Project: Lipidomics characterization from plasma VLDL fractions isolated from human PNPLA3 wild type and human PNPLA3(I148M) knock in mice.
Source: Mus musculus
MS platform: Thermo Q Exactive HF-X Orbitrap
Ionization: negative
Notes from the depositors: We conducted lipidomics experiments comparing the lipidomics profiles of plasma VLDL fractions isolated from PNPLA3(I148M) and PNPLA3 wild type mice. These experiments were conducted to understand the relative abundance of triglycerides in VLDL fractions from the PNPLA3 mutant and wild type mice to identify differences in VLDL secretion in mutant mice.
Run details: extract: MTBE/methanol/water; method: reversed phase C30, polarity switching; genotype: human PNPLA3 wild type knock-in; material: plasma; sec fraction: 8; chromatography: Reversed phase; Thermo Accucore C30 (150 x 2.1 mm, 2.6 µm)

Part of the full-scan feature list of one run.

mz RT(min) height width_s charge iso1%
316.9612 0.10 4.4e4 4 - -
844.9485 0.13 6.6e4 36 - -
237.9309 0.15 4.7e4 10 - -
357.9048 0.15 4.0e4 7 - -
265.0716 0.18 5.0e4 6 - -
346.8847 0.18 4.8e4 25 - -
242.1767 0.19 6.4e4 7 - -
281.0837 0.21 5.8e4 23 - -
328.9043 0.21 5.2e4 9 - -
346.9970 0.23 4.1e4 8 - -
552.9421 0.26 5.2e4 17 - -
262.9895 0.26 4.2e4 16 - -
248.8271 0.28 5.1e4 15 - -
245.9889 0.28 4.9e4 9 - -
249.0022 0.31 1.7e5 31 - -
568.8931 0.31 5.0e4 50 - -
253.0827 0.31 4.2e4 14 - -
514.9216 0.31 4.2e4 24 - -
249.0101 0.36 1.0e5 9 - -
294.9542 0.42 4.9e4 8 - -
331.9731 0.42 4.1e4 16 - -
312.0429 0.43 6.9e4 12 - -
248.9377 0.45 1.0e5 13 - -
458.8943 0.45 4.3e4 5 - -
285.9093 0.49 1.2e5 10 - -
304.9145 0.49 6.3e4 41 - -
608.8461 0.51 7.0e4 47 - -
371.8763 0.51 6.0e4 39 - -
248.9282 0.51 5.5e4 10 - -
312.9200 0.51 4.2e4 28 - -
550.9453 0.51 4.0e4 14 - -
552.9424 0.54 4.7e4 20 - -
349.8734 0.54 4.5e4 9 - -
328.9043 0.58 5.8e4 9 - -
224.8953 0.58 3.8e4 13 - -
224.9559 0.60 6.8e4 13 - -
470.9138 0.60 4.2e4 7 - -
229.9978 0.60 3.9e4 9 - -
446.9065 0.61 5.8e4 46 - -
253.0827 0.64 4.3e4 7 - -
224.9519 0.66 8.5e4 28 - -
384.9359 0.66 5.8e4 39 - -
248.9495 0.67 1.3e5 7 - -
250.1602 0.67 4.7e4 10 - -
239.9029 0.72 4.7e4 34 - -
301.5243 0.72 4.1e4 11 - -
281.0837 0.73 6.1e4 13 - -
262.9897 0.73 5.2e4 22 - -
212.9789 0.73 4.9e4 48 - -
229.0503 0.73 4.8e4 10 - -
225.8970 0.75 1.6e5 7 - -
303.9140 0.75 8.4e4 13 - -
622.8615 0.75 7.5e4 20 - -
237.9307 0.75 5.5e4 14 - -
390.8218 0.75 4.3e4 24 - -
392.8198 0.78 6.8e4 32 - -
213.0556 0.78 4.9e4 5 - -
424.8886 0.79 1.2e5 23 - -
604.8516 0.79 7.8e4 13 - -
357.9047 0.79 7.1e4 30 - -
200.9190 0.81 4.2e4 30 - -
335.8918 0.81 3.8e4 18 - -
380.9310 0.82 6.0e4 35 - -
247.1054 0.82 4.2e4 12 - -
248.9406 0.84 1.5e5 7 - -
378.9330 0.84 1.3e5 33 - -
333.0772 0.87 5.7e4 7 - -
229.9977 0.87 4.7e4 12 - -
369.8784 0.91 1.1e5 29 - -
222.8976 0.94 9.5e4 19 - -
224.8951 0.94 6.5e4 5 - -
409.1081 0.96 1.0e5 7 - -
224.9468 0.99 1.5e5 7 - -
248.7300 0.99 8.1e4 17 - -
249.2141 0.99 6.0e4 32 - -
269.8445 1.00 1.9e5 4 - -
218.9652 1.00 1.4e5 4 - -
286.8621 1.00 1.3e5 4 - -
363.9251 1.00 1.3e5 4 - -
283.8562 1.00 1.2e5 6 - -
240.9286 1.00 1.2e5 4 - -
268.8011 1.00 1.2e5 3 - -
278.8298 1.00 5.4e4 4 - -
316.9491 1.02 1.9e5 9 - -
213.8729 1.02 1.3e5 5 - -
458.8950 1.02 7.2e4 43 - -
224.9502 1.03 1.1e5 17 - -
374.9071 1.03 6.6e4 12 - -
512.8807 1.03 6.1e4 15 - -
247.7951 1.03 4.5e4 5 - -
492.8744 1.05 1.3e5 16 - -
528.8324 1.05 1.2e5 12 - -
530.8296 1.05 9.6e4 15 - -
474.9261 1.05 7.9e4 10 - -
222.8780 1.05 7.9e4 5 - -
253.0825 1.05 5.2e4 15 - -
510.8834 1.06 1.5e5 14 - -
460.9106 1.06 1.4e5 10 - -
496.8687 1.06 1.3e5 16 - -
542.8498 1.06 9.3e4 15 - -
526.8356 1.06 8.5e4 14 - -
208.0726 1.06 6.6e4 25 - -
275.1000 1.06 5.9e4 11 - -
432.8650 1.08 6.0e4 7 - -
364.8778 1.08 5.1e4 9 - -
456.9161 1.08 4.7e4 9 - -
458.9133 1.10 1.1e5 15 - -
284.1141 1.10 1.0e5 13 - -
452.9236 1.10 5.0e4 12 - -
298.1297 1.11 7.3e4 11 - -
235.9193 1.11 4.8e4 12 - -
540.9234 1.11 4.0e4 18 - -
246.9058 1.13 1.8e5 14 - -
239.0925 1.13 1.8e5 9 - -
508.8877 1.13 1.2e5 15 - -
544.8458 1.13 8.9e4 17 - -
498.8661 1.13 7.1e4 18 - -
244.9082 1.14 1.8e5 15 - -
306.1061 1.14 1.0e5 10 - -
226.8008 1.14 8.3e4 17 - -
456.8982 1.14 6.4e4 37 - -
228.1602 1.14 5.8e4 5 - -
229.0080 1.14 3.9e4 5 - -
494.8716 1.16 1.9e5 15 - -
248.9411 1.16 1.7e5 14 - -
227.0713 1.16 1.1e5 8 - -
227.0927 1.16 5.6e4 8 - -
546.8429 1.16 5.5e4 10 - -
514.9215 1.16 5.0e4 25 - -
556.8705 1.16 5.0e4 9 - -
248.9494 1.17 1.4e5 18 - -
224.8033 1.17 1.0e5 59 - -
305.1189 1.17 9.0e4 11 - -
238.0724 1.17 6.4e4 10 - -
307.8980 1.17 4.2e4 6 - -
411.1611 1.17 4.0e4 13 - -
275.8244 1.19 1.6e5 10 - -
269.1401 1.19 8.1e4 9 - -
384.9359 1.19 7.0e4 15 - -
285.8533 1.19 5.7e4 15 - -
229.0505 1.19 4.8e4 12 - -
239.0671 1.19 4.8e4 7 - -
227.1291 1.19 4.7e4 12 - -
219.8453 1.20 7.6e4 17 - -
261.1206 1.20 6.0e4 11 - -
248.8281 1.20 5.7e4 9 - -
281.0838 1.22 1.1e5 23 - -
261.1345 1.22 7.5e4 8 - -
550.9451 1.22 6.1e4 25 - -
312.0429 1.22 4.3e4 14 - -
237.0758 1.22 4.3e4 9 - -
255.1243 1.22 4.2e4 11 - -
271.1554 1.22 4.1e4 8 - -
245.1397 1.22 4.0e4 4 - -
258.1351 1.23 7.9e4 7 - -
221.0819 1.23 6.2e4 15 - -
448.1385 1.23 5.8e4 5 - -
492.8560 1.23 5.5e4 16 - -
523.1015 1.23 5.1e4 9 - -
251.0915 1.23 4.9e4 7 - -
522.9093 1.23 4.2e4 6 - -
253.1447 1.25 1.7e5 10 - -
229.1443 1.25 5.3e4 21 - -
250.1606 1.25 4.6e4 15 - -
213.0555 1.26 1.4e5 9 - -
295.1554 1.26 1.1e5 19 - -
235.9332 1.26 4.9e4 23 - -
209.1543 1.28 1.2e5 12 - -
248.8503 1.28 5.9e4 22 - -
642.8074 1.28 4.1e4 8 - -
322.9709 1.29 1.3e5 8 - -
624.8594 1.29 3.8e4 16 - -
247.7946 1.31 4.9e4 15 - -
249.0067 1.32 1.9e5 15 - -
324.9685 1.32 9.7e4 11 - -
212.9790 1.32 6.2e4 45 - -
248.8268 1.32 5.8e4 8 - -
279.1368 1.32 4.4e4 6 - -
221.1544 1.37 8.3e4 11 - -
215.1284 1.37 6.3e4 14 - -
229.0506 1.37 5.0e4 8 - -
236.1056 1.38 1.0e5 8 - -
333.0772 1.40 1.1e5 7 - -
500.9065 1.40 8.2e4 54 - -
514.9220 1.40 6.2e4 11 - -
384.9358 1.41 7.0e4 15 - -
446.9066 1.41 5.6e4 30 - -
317.0823 1.43 9.0e4 12 - -
215.0511 1.43 7.4e4 6 - -
235.1703 1.46 9.0e4 8 - -
297.9853 1.46 6.1e4 19 - -
246.8527 1.46 5.1e4 26 - -
455.1142 1.46 5.0e4 6 - -
312.9198 1.46 4.8e4 23 - -
242.0825 1.47 1.1e5 7 - -
446.7681 1.47 5.7e4 12 - -
640.8107 1.47 4.4e4 10 - -
262.9895 1.47 4.2e4 13 - -
523.1016 1.49 1.7e5 8 1 32
325.0541 1.49 5.6e4 4 - -
